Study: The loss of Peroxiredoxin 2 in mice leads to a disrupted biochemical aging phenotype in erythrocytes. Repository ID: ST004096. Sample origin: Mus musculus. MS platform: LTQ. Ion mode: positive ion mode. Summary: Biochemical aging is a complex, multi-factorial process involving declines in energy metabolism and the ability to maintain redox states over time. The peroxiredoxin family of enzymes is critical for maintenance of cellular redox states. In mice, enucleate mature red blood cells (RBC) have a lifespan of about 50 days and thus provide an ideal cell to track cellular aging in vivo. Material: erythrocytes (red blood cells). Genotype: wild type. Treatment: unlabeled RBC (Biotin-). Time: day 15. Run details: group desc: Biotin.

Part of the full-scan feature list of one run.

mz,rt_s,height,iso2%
264.1,149,8.3e3,-
206.1,150,4.4e4,-
201.0,150,3.0e4,-
283.2,150,1.2e4,-
305.2,150,9.3e3,-
277.1,150,6.4e3,-
319.2,150,3.0e4,-
297.1,150,1.7e4,-
242.1,150,1.1e4,-
113.2,150,1.0e4,-
412.7,150,6.5e3,-
328.1,151,2.8e4,-
333.1,151,9.5e3,-
409.0,151,7.0e3,-
220.1,151,1.3e4,-
363.2,152,9.7e3,-
441.7,152,8.7e3,-
474.1,152,8.6e3,-
199.0,152,5.1e4,-
411.4,152,2.2e4,-
329.2,152,1.3e4,-
410.5,152,8.8e3,-
177.0,153,1.5e4,-
284.1,154,2.3e4,-
228.1,154,2.1e4,-
275.0,154,6.6e3,-
198.1,155,5.3e4,-
227.2,155,4.0e4,-
219.1,155,2.2e4,-
179.1,155,2.1e4,-
162.1,155,1.7e4,-
258.1,155,1.0e4,-
411.0,155,1.9e4,-
221.1,155,1.7e4,-
412.1,155,1.5e4,-
265.1,155,7.3e3,-
401.3,155,6.9e3,-
192.1,156,3.2e4,-
190.1,156,2.5e4,-
358.9,156,2.2e4,-
229.1,156,1.6e4,-
359.9,156,1.1e4,27
372.1,156,1.0e4,-
330.9,156,6.8e3,-
583.9,156,6.6e3,-
394.4,156,3.9e4,-
374.9,156,2.8e4,-
300.0,156,1.6e4,-
303.0,156,9.3e3,-
358.1,156,8.1e3,-
584.8,156,7.2e3,-
326.4,156,7.2e3,-
313.0,157,1.8e4,-
245.0,157,4.9e4,-
384.5,157,4.7e4,-
574.3,157,4.7e4,-
422.1,157,4.0e4,-
315.9,157,3.9e4,-
433.2,157,2.8e4,27
605.3,157,2.8e4,-
623.0,157,2.7e4,-
452.6,157,2.4e4,-
318.9,157,2.1e4,-
383.3,157,2.0e4,-
600.8,157,1.9e4,-
301.0,157,1.8e4,-
285.1,157,1.5e4,-
406.2,157,1.4e4,-
413.1,157,1.3e4,-
596.6,157,1.2e4,-
298.1,157,1.1e4,-
363.2,157,9.2e3,-
440.1,157,9.2e3,-
468.0,157,8.4e3,-
288.0,157,7.9e3,-
365.1,157,7.6e3,-
447.0,157,7.5e3,-
414.0,157,7.3e3,-
353.1,157,6.4e3,-
591.0,158,6.4e4,-
384.9,158,4.5e4,-
607.0,158,4.0e4,-
608.9,158,3.6e4,-
244.0,158,3.3e4,-
431.1,158,2.3e4,-
423.1,158,2.2e4,-
623.9,158,2.2e4,-
387.1,158,1.9e4,-
614.8,158,1.8e4,-
453.7,158,1.8e4,-
318.0,158,1.6e4,-
611.0,158,1.6e4,-
438.8,158,1.3e4,-
451.6,158,1.2e4,-
618.9,158,1.2e4,-
621.9,158,1.2e4,-
616.8,158,1.1e4,-
454.6,158,1.1e4,-
613.8,158,1.1e4,-
775.6,158,1.0e4,-
617.9,158,8.9e3,-
599.3,158,8.3e3,-
612.9,158,7.5e3,-
428.1,158,6.5e3,-
223.0,158,4.8e4,-
456.4,158,4.2e4,-
216.2,158,2.1e4,-
287.0,158,2.0e4,-
407.2,158,1.8e4,-
441.8,158,1.5e4,-
315.1,158,1.5e4,-
615.9,158,1.4e4,-
628.1,158,1.3e4,-
432.3,158,1.2e4,-
573.2,158,1.2e4,-
421.2,158,1.0e4,-
408.1,158,8.1e3,-
425.3,158,6.6e3,-
301.9,158,3.0e4,-
329.9,158,2.2e4,-
250.1,158,1.5e4,-
594.2,158,7.2e3,-
480.0,158,7.0e3,-
354.2,159,7.7e3,-
293.1,159,7.4e3,-
411.5,160,2.7e4,-
129.1,160,2.4e4,-
410.4,160,1.0e4,-
165.1,160,2.6e4,-
268.2,160,2.0e4,-
255.1,160,1.2e4,-
410.0,160,1.1e4,-
369.4,160,6.5e3,-
268.1,160,2.0e4,-
190.1,160,1.4e4,-
274.1,160,6.5e3,-
121.1,161,2.6e4,-
397.1,161,1.8e4,-
160.2,161,1.5e4,-
295.1,161,1.4e4,-
327.3,161,7.5e3,-
195.1,161,5.3e4,-
357.2,161,2.1e4,-
258.1,161,2.0e4,-
144.2,161,8.7e3,-
101.3,161,8.7e3,-
363.2,162,2.1e4,-
213.1,162,1.2e4,-
341.1,162,1.1e4,-
372.2,162,3.2e4,9
122.2,162,7.2e3,-
418.4,163,1.1e4,-
262.1,163,7.8e3,-
209.1,163,3.6e4,-
219.1,163,1.5e4,-
233.2,163,1.0e4,-
227.1,163,9.4e3,-
156.2,163,2.2e4,-
653.8,163,1.7e4,-
329.1,163,1.3e4,-
383.9,164,4.6e4,-
222.0,164,4.1e4,-
306.9,164,1.8e4,-
259.3,164,1.7e4,-
304.0,164,1.6e4,-
420.0,164,1.2e4,-
292.1,164,8.6e3,-
502.8,164,8.2e3,-
346.0,164,7.9e3,-
482.9,164,7.1e3,-
427.9,164,7.0e3,-
595.1,164,5.8e4,-
367.8,164,3.6e4,-
299.1,164,3.1e4,-
849.5,164,2.2e4,-
306.0,164,2.0e4,-
118.2,164,2.0e4,-
334.0,164,1.9e4,-
852.5,164,1.9e4,-
477.9,164,1.9e4,-
855.7,164,1.7e4,-
406.0,164,1.6e4,-
297.2,164,1.6e4,-
506.7,164,1.4e4,-
140.1,164,1.3e4,-
300.9,164,1.3e4,-
275.9,164,1.2e4,-
350.1,164,1.1e4,-
303.5,164,1.1e4,-
416.4,164,1.0e4,-
339.2,164,9.9e3,-
497.1,164,8.8e3,-
500.8,164,8.7e3,-
523.9,164,7.4e3,-
381.0,164,7.4e3,-
327.9,164,7.4e3,-
667.9,164,6.8e3,-
283.4,164,6.7e3,-
224.1,165,2.5e4,-
231.3,165,2.3e4,-
511.7,165,2.2e4,-
225.1,165,2.0e4,-
853.5,165,1.8e4,-
609.9,165,1.8e4,-
484.9,165,1.7e4,-
333.1,165,1.6e4,-
286.1,165,1.5e4,-
502.1,165,1.4e4,-
335.4,165,1.4e4,-
238.1,165,1.3e4,-
349.0,165,1.2e4,-
469.1,165,1.1e4,-
369.2,165,1.1e4,-
514.0,165,1.1e4,-
281.1,165,1.1e4,-
351.0,165,9.8e3,-
296.1,165,9.5e3,-
499.8,165,9.5e3,-
422.0,165,8.8e3,-
424.8,165,8.3e3,-
330.9,165,3.8e4,-
259.9,165,3.0e4,-
235.1,165,2.0e4,-
498.0,165,1.4e4,-
261.0,165,1.1e4,-
348.0,165,9.8e3,-
379.9,165,9.8e3,-
519.8,165,9.6e3,-
440.0,165,9.3e3,-
453.2,165,7.5e3,-
385.9,166,1.1e4,-
298.1,166,1.0e4,-
308.1,166,8.7e3,-
487.1,166,8.2e3,-
384.3,166,7.7e3,-
420.9,166,7.6e3,-
264.1,166,8.1e3,-
309.1,166,7.3e3,-
329.4,166,1.9e4,-
243.1,166,1.0e4,-
119.1,167,1.3e4,-
107.2,167,1.3e4,-
328.2,167,1.1e4,-
242.2,167,9.1e3,-
408.9,167,1.0e4,-
430.2,168,5.5e4,5
162.1,168,1.6e4,-
232.1,168,1.3e4,-
273.1,168,8.4e3,-
237.1,168,8.4e3,-
411.6,168,3.3e4,-
188.1,168,2.9e4,-
121.1,168,2.4e4,-
193.2,168,1.4e4,-
283.1,168,1.0e4,-
459.0,168,8.3e3,-
252.0,169,2.6e4,-
257.1,169,2.3e4,-
270.2,169,2.0e4,-
191.1,169,1.6e4,-
295.9,169,9.9e3,-
236.1,169,9.2e3,-
383.4,169,8.2e3,-
410.9,169,2.6e4,-
500.1,169,1.9e4,20
318.1,169,9.8e3,-
254.1,169,6.6e3,-
247.0,169,6.4e3,-
340.2,169,1.5e4,-
339.3,169,1.1e4,-
560.2,169,9.7e3,14
547.1,169,9.6e3,-
410.2,170,1.4e4,-
354.2,170,1.0e4,-
411.9,171,2.2e4,-
241.1,171,9.7e3,-
393.2,171,8.9e3,-
371.2,171,6.4e3,-
407.3,171,1.4e4,-
387.5,171,8.8e3,-
459.0,171,7.5e3,-
407.2,172,2.2e4,-
385.3,172,1.2e4,-
166.1,172,5.9e4,-
416.2,172,2.1e4,-
230.1,172,1.3e4,-
265.1,172,7.5e3,-
417.3,172,2.5e4,-
416.1,172,1.9e4,-
421.2,172,7.0e3,-
128.2,173,1.2e4,-
312.2,173,7.4e3,-
805.5,173,6.7e3,-
189.1,174,1.6e4,-
101.2,174,9.8e3,-
314.1,175,8.1e3,-
364.9,175,3.0e4,-
411.2,175,2.8e4,-
347.2,176,2.6e4,-
410.9,176,2.2e4,-
348.1,176,1.9e4,-
233.1,176,1.2e4,-
810.9,176,8.9e3,29
415.3,176,7.6e3,-
228.1,176,1.1e4,-
387.3,176,1.1e4,-
364.3,176,8.6e3,-
379.1,176,7.7e3,-
352.1,176,6.7e3,-
376.9,177,1.7e4,-
305.9,177,1.4e4,-
427.2,177,8.0e3,-
359.9,177,7.3e3,-
637.8,177,6.1e4,-
639.8,177,5.0e4,-
487.8,177,3.3e4,-
637.0,177,2.9e4,-
374.8,177,2.3e4,-
266.1,177,2.2e4,-
377.8,177,1.1e4,-
432.9,177,1.1e4,-
588.0,177,9.3e3,-
379.4,177,7.4e3,-
526.6,177,7.3e3,-
598.5,177,6.6e3,-
260.2,178,6.0e4,-
268.1,178,2.2e4,-
304.0,178,1.2e4,-
318.2,178,1.2e4,-
269.1,178,1.1e4,-
806.6,178,7.1e3,-
284.2,178,1.2e4,-
345.9,178,8.0e3,-
214.1,179,4.0e4,-
232.1,179,1.9e4,-
411.6,179,3.1e4,-
296.1,179,6.4e3,-
142.2,180,4.4e4,-
121.2,180,2.2e4,-
160.2,180,1.6e4,-
314.1,180,9.4e3,-
294.1,180,8.6e3,-
451.3,180,1.9e4,-
429.2,180,8.3e3,-
515.0,180,8.0e3,-
194.1,181,2.3e4,-
460.2,181,1.9e4,13
326.6,181,8.7e3,-
411.4,182,3.3e4,-
113.2,182,7.6e3,-
805.1,182,6.5e3,-
138.2,182,1.6e4,-
360.2,182,9.0e3,-
274.1,182,8.7e3,-
392.0,182,7.5e3,-
453.9,182,6.8e3,-
190.1,183,1.6e4,-
312.4,183,7.4e3,-
233.1,184,1.5e4,-
295.7,185,7.7e3,-
182.1,185,6.0e4,-
307.1,185,7.1e3,-
410.3,185,1.8e4,-
561.1,186,1.6e4,-
416.2,186,1.6e4,-
321.2,186,1.0e4,-
417.3,187,3.4e4,-
207.1,187,2.8e4,-
413.2,187,7.0e3,-
476.2,187,6.1e4,-
481.3,187,1.1e4,-
336.5,187,7.5e3,-
195.1,188,5.8e4,-
495.3,188,1.4e4,17
226.2,188,1.4e4,-
105.1,188,1.4e4,-
338.1,188,1.1e4,-
122.2,188,1.0e4,-
228.1,188,1.0e4,-
117.1,188,8.2e3,-
473.1,188,7.1e3,-
306.3,188,6.4e3,-
210.0,188,4.2e4,-
410.9,188,2.2e4,-
227.1,188,1.8e4,-
293.2,188,8.0e3,-
311.2,188,7.3e3,-
408.5,188,6.9e3,-
335.2,188,6.6e3,-
338.9,188,6.6e3,-
411.9,189,2.4e4,-
504.2,189,1.5e4,-
250.1,189,9.0e3,-
296.1,189,8.5e3,-
345.1,190,9.3e3,-
348.1,190,2.5e4,-
561.1,190,1.6e4,-
633.0,190,1.2e4,-
262.1,190,1.1e4,-
448.1,190,8.7e3,-
